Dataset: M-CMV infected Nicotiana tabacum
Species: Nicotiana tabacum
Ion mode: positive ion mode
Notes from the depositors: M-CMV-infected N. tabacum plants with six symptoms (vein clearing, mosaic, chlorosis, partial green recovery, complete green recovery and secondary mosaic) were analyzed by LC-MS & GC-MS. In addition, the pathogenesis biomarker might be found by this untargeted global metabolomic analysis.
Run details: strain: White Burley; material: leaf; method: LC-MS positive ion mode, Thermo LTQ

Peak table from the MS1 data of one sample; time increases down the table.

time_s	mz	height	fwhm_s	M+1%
374	800.4	7.5e4	4	-
374	887.8	6.2e4	9	-
374	812.5	2.2e4	4	-
374	818.9	2.2e4	3	-
374	648.0	2.1e4	3	-
374	348.3	1.7e4	8	-
374	939.5	1.7e4	8	-
374	821.7	1.6e4	11	-
375	876.7	8.3e4	8	63
375	394.7	6.0e4	3	-
375	885.1	3.5e4	8	-
375	703.6	3.4e4	7	-
375	840.5	2.4e4	8	67
375	742.4	2.3e4	4	-
375	823.7	2.2e4	8	-
375	683.5	1.8e4	4	64
375	599.7	1.7e4	6	-
375	770.8	4.8e4	2	-
375	854.1	3.8e4	5	-
375	767.7	2.5e4	5	-
375	845.5	2.2e4	6	-
375	891.8	2.0e4	8	-
375	769.7	5.9e4	3	-
375	640.5	4.2e4	4	41
375	664.5	2.8e4	5	-
375	811.5	2.4e4	3	-
375	924.6	2.2e4	4	-
375	790.8	1.9e4	2	-
375	788.6	1.8e4	6	-
376	871.8	7.1e4	4	83
376	903.8	6.8e4	8	-
376	881.4	5.9e4	5	38
376	780.6	4.6e4	3	60
376	888.8	4.0e4	13	58
376	875.9	3.6e4	5	-
376	638.7	3.5e4	4	50
376	636.5	2.9e4	5	-
376	783.8	2.3e4	4	-
376	806.6	2.1e4	3	-
376	834.7	2.0e4	8	-
